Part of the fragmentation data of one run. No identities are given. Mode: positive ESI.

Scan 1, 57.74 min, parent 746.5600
[605.603, 100.0]
[604.753, 15.6]
[184.000, 12.8]
[603.613, 8.8]
[606.590, 2.2]

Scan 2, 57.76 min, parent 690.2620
[671.579, 100.0]
[365.259, 98.4]
[350.219, 96.3]
[633.584, 91.2]
[364.289, 87.2]
[351.342, 75.1]
[672.733, 65.2]
[184.044, 49.0]
[391.335, 48.8]
[340.381, 42.0]
[390.295, 41.6]
[634.497, 33.9]
[549.674, 29.5]
[379.366, 24.2]
[366.250, 21.9]
[378.358, 21.4]
[325.309, 20.8]
[326.292, 19.3]
[558.704, 17.4]
[339.406, 15.0]
[377.399, 12.7]
[673.546, 12.1]

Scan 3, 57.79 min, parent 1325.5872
[786.710, 100.0]
[787.965, 37.9]
[788.981, 18.2]
[1308.213, 7.5]
[881.724, 7.2]
[846.730, 6.4]
[762.537, 4.5]
[1165.076, 3.2]
[1308.940, 2.5]
[393.861, 2.3]

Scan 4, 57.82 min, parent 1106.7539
[546.514, 100.0]
[1088.914, 98.3]
[504.365, 43.7]
[600.858, 39.8]
[764.694, 32.3]
[1047.750, 27.7]
[866.630, 23.7]
[687.725, 20.7]
[684.643, 20.0]
[929.028, 19.4]
[872.903, 19.3]
[783.506, 18.8]
[360.345, 17.5]
[944.988, 13.7]
[910.488, 13.0]
[754.703, 11.8]
[505.145, 10.1]
[547.394, 9.6]
[309.296, 9.0]
[538.478, 8.7]
[630.558, 8.4]
[871.096, 8.2]

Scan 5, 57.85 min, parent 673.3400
[656.243, 100.0]
[296.355, 34.6]
[295.287, 17.9]
[342.120, 17.6]
[556.655, 11.0]
[654.841, 8.8]
[656.906, 8.3]
[343.099, 8.1]
[298.336, 7.1]
[344.077, 6.7]
[341.094, 4.9]
[640.180, 4.3]
[541.690, 3.7]
[277.283, 3.5]
[279.333, 3.3]
[582.564, 3.2]
[598.639, 3.1]
[551.621, 3.1]
[419.453, 3.0]
[615.369, 2.9]
[365.353, 2.8]
[435.476, 2.6]

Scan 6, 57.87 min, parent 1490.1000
[184.073, 100.0]
[604.538, 83.3]
[603.533, 55.3]
[605.540, 43.6]
[1158.328, 11.6]
[1298.590, 8.3]
[882.081, 7.5]
[108.992, 7.0]
[1329.175, 6.9]
[642.142, 6.7]
[1259.073, 6.5]
[315.008, 6.5]
[235.080, 6.4]
[1150.335, 6.1]

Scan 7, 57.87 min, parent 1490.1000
[604.611, 100.0]
[603.613, 69.8]
[745.630, 64.8]
[605.593, 47.4]
[744.593, 37.1]
[746.602, 30.2]

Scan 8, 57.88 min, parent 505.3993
[487.549, 100.0]
[446.415, 20.7]
[237.141, 11.8]
[445.507, 9.8]
[193.156, 9.3]
[239.155, 8.1]
[220.104, 7.7]
[477.560, 7.1]
[488.522, 6.0]
[151.084, 6.0]
[238.168, 5.5]
[469.540, 5.5]
[351.362, 4.9]
[236.142, 4.6]
[221.197, 4.5]
[295.363, 4.3]
[239.907, 4.2]
[365.410, 4.1]
[473.717, 3.9]
[486.833, 3.8]
[459.537, 3.7]
[417.398, 3.6]

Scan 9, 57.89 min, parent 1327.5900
[787.781, 100.0]
[788.840, 40.0]
[540.755, 36.9]
[541.774, 20.2]
[621.149, 18.2]
[786.771, 16.3]
[1308.931, 14.2]
[1311.065, 14.2]
[439.336, 14.0]
[1168.380, 13.4]
[690.928, 11.6]
[702.128, 8.9]
[667.373, 8.3]
[970.843, 8.0]
[789.872, 7.9]
[1296.224, 7.8]
[1293.487, 7.7]
[762.082, 6.4]
[760.829, 5.0]
[696.444, 3.9]
[1231.377, 3.3]
[907.990, 2.6]

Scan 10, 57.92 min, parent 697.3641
[679.799, 100.0]
[599.662, 97.5]
[311.256, 86.1]
[573.659, 58.0]
[678.766, 55.0]
[580.734, 47.4]
[566.740, 41.3]
[653.543, 30.2]
[680.647, 27.5]
[572.996, 23.4]
[577.609, 18.4]
[661.921, 17.8]
[621.405, 17.7]
[640.571, 17.4]
[639.579, 17.3]
[641.595, 16.3]
[688.806, 15.8]
[312.365, 15.7]
[636.784, 11.7]
[583.253, 11.0]
[654.767, 10.9]
[609.660, 10.8]

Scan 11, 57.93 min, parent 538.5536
[520.607, 100.0]
[521.311, 75.8]
[505.117, 19.8]
[282.241, 14.1]
[426.276, 11.6]
[310.358, 10.9]
[283.121, 9.5]
[267.284, 8.2]
[296.346, 7.4]
[281.160, 6.3]
[239.274, 4.8]
[502.554, 3.7]

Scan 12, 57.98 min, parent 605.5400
[265.266, 100.0]
[266.252, 76.8]
[267.312, 26.8]
[247.267, 22.0]
[322.331, 21.4]
[321.305, 20.7]
[587.625, 19.9]
[531.637, 18.8]
[248.254, 14.4]
[530.684, 14.2]
[323.298, 12.3]
[549.585, 11.5]
[135.159, 10.3]
[163.211, 5.9]
[165.128, 5.1]
[136.096, 4.6]
[150.137, 4.0]
[137.074, 3.5]
[513.660, 3.4]
[501.493, 3.2]
[304.336, 3.2]
[179.201, 3.2]

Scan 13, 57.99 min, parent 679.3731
[322.007, 100.0]
[662.435, 90.4]
[323.260, 71.2]
[661.803, 48.6]
[305.275, 15.9]
[623.452, 15.5]
[660.868, 13.4]
[567.352, 6.0]
[323.982, 3.6]
[622.531, 3.0]
[184.056, 2.3]

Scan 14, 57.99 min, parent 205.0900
[167.039, 100.0]
[155.989, 93.2]
[131.856, 89.7]
[201.810, 83.3]

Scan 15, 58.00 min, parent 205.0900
[149.087, 100.0]
[159.143, 20.9]
[135.149, 10.3]
[122.942, 6.1]
[202.111, 5.1]
[164.104, 4.4]
[163.147, 3.1]

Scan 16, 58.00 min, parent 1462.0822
[603.598, 100.0]
[577.545, 67.4]
[744.637, 61.8]
[718.527, 39.5]
[1320.848, 2.1]

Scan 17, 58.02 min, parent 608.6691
[590.734, 100.0]
[591.695, 44.3]
[552.411, 25.5]
[352.431, 20.9]
[296.317, 18.3]
[550.612, 8.4]

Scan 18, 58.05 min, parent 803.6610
[184.020, 100.0]
[745.615, 32.5]
[785.730, 16.2]
[744.781, 7.2]
[604.702, 4.6]
[618.724, 3.7]
[744.088, 2.4]

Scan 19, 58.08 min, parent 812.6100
[184.034, 100.0]
[753.655, 13.7]
[311.272, 11.0]
[725.570, 9.7]
[627.634, 8.3]
[605.639, 8.2]
[207.945, 8.0]
[184.990, 6.9]
[752.619, 4.0]
[714.685, 2.5]
[794.801, 2.5]

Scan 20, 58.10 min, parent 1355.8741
[786.747, 100.0]
[1152.933, 52.9]
[760.697, 40.4]
[1338.108, 33.4]
[1064.946, 33.1]
[787.803, 29.3]
[927.683, 29.1]
[1031.888, 28.9]
[1286.246, 28.4]
[550.509, 27.7]
[1153.981, 23.9]
[875.302, 23.4]
[1093.887, 20.5]
[788.930, 19.9]
[1008.156, 19.1]
[989.183, 19.0]
[969.795, 19.0]
[1266.117, 17.5]
[1282.666, 17.4]
[1244.901, 17.2]
[1042.049, 17.0]
[1194.078, 15.8]

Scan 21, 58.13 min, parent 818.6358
[633.660, 100.0]
[760.791, 25.2]
[677.539, 13.8]
[759.670, 9.3]
[632.830, 8.8]
[800.843, 8.3]
[184.101, 6.0]
[758.638, 4.7]
[631.658, 3.9]
[608.624, 3.3]
[720.577, 3.2]
[801.786, 3.0]
[504.391, 2.8]
[782.527, 2.5]
[480.418, 2.4]
[810.291, 2.3]

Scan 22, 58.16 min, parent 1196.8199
[787.384, 100.0]
[786.443, 95.6]
[842.547, 93.5]
[731.384, 82.3]
[843.447, 82.1]
[730.300, 81.0]
[732.456, 58.4]
[733.472, 50.7]
[899.528, 46.3]
[841.669, 45.3]
[785.424, 43.1]
[676.446, 41.1]
[729.216, 37.3]
[898.797, 29.4]
[620.314, 26.3]
[897.907, 24.4]
[677.466, 24.4]
[955.250, 23.3]
[675.457, 22.1]
[564.303, 21.6]
[619.370, 19.9]
[563.235, 18.6]

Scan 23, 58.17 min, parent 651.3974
[429.304, 100.0]
[325.209, 94.0]
[339.164, 86.8]
[443.313, 82.7]
[533.328, 80.2]
[221.100, 54.1]
[573.442, 39.9]
[235.151, 37.1]
[633.692, 30.2]
[351.224, 25.2]
[295.268, 20.1]
[455.351, 17.0]
[365.297, 15.7]
[632.887, 14.0]
[547.440, 13.7]
[595.421, 11.8]
[233.186, 9.9]
[247.175, 9.0]
[367.415, 8.0]
[591.679, 7.6]
[353.326, 7.5]
[441.406, 7.1]

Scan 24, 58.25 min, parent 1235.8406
[1218.111, 100.0]
[1158.088, 65.4]
[1178.278, 64.1]
[1218.713, 43.9]
[979.741, 30.3]
[648.271, 26.6]
[853.809, 25.5]
[1132.916, 22.3]
[1176.088, 22.1]
[1191.995, 18.7]
[572.193, 18.5]
[1039.640, 18.3]
[1063.743, 16.4]
[671.646, 14.9]
[979.077, 14.3]
[659.305, 14.1]
[1147.838, 13.4]
[784.634, 10.2]
[720.729, 10.2]
[1106.258, 9.1]
[585.694, 8.9]
[1077.760, 8.0]

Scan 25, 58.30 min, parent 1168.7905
[682.963, 100.0]
[1151.098, 97.3]
[1006.834, 52.3]
[566.299, 39.4]
[724.992, 37.5]
[664.661, 33.0]
[826.890, 27.6]
[970.525, 25.6]
[985.951, 23.8]
[1140.847, 18.1]
[1000.283, 16.8]
[911.000, 15.3]
[812.029, 15.0]
[1036.976, 12.2]
[558.625, 11.7]
[649.776, 10.7]
[943.025, 10.5]
[591.348, 10.5]
[782.675, 10.2]
[552.289, 8.7]
[1109.870, 8.6]
[562.811, 7.9]

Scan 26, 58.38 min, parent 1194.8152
[841.321, 100.0]
[785.457, 81.2]
[729.308, 71.0]
[731.569, 63.4]
[897.345, 49.4]
[675.420, 47.3]
[563.357, 27.6]
[784.818, 26.1]
[619.375, 23.9]
[899.794, 17.8]
[953.636, 13.5]
[728.299, 10.0]
[787.614, 9.0]
[843.806, 8.7]
[839.827, 4.5]
[896.039, 4.5]
[786.734, 4.0]
[898.084, 2.9]
[953.029, 2.7]
[783.636, 2.6]

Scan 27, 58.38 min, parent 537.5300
[282.279, 100.0]
[299.305, 31.4]
[281.295, 21.6]

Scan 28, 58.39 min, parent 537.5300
[281.351, 100.0]
[299.343, 31.8]
[282.289, 22.5]
[519.596, 12.6]
[520.370, 11.9]
[504.171, 3.5]

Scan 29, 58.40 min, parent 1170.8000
[1008.930, 100.0]
[1152.955, 59.9]
[1010.020, 54.6]
[847.027, 40.3]
[1043.455, 28.8]
[807.112, 24.3]
[924.920, 23.9]
[666.703, 21.1]
[1088.432, 18.2]
[527.309, 17.6]
[519.697, 16.3]
[808.704, 16.0]
[684.771, 15.4]
[810.216, 14.3]
[724.790, 14.2]
[986.985, 14.1]
[727.057, 14.0]
[846.152, 13.1]
[452.361, 12.8]
[793.002, 10.6]
[1153.893, 9.9]
[985.489, 9.5]

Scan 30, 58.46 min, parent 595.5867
[537.551, 100.0]
[577.654, 42.2]
[300.285, 21.1]
[576.692, 19.9]
[578.714, 16.5]
[282.288, 16.4]
[355.141, 9.3]
[264.321, 7.3]
[283.285, 6.8]
[328.383, 6.3]
[558.913, 5.4]
[301.225, 5.4]
[535.468, 4.3]
[369.414, 3.4]
[539.173, 3.1]
[538.292, 2.8]
[559.645, 2.7]
[329.371, 2.6]
[549.660, 2.6]
[519.651, 2.4]
[284.350, 2.2]
[311.378, 2.2]

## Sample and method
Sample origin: Homo sapiens
Acquired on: LTQ Orbitrap Velos
Material: primary human airway epithelial cells
Extract: MPLEx chloroform/methanol, lipid phase
Time: 48 h
Method: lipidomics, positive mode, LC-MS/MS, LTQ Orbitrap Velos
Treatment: mock infection
Dataset: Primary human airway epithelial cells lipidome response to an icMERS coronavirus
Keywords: omics, lipidomics, MERS-CoV, CoronaMassKB
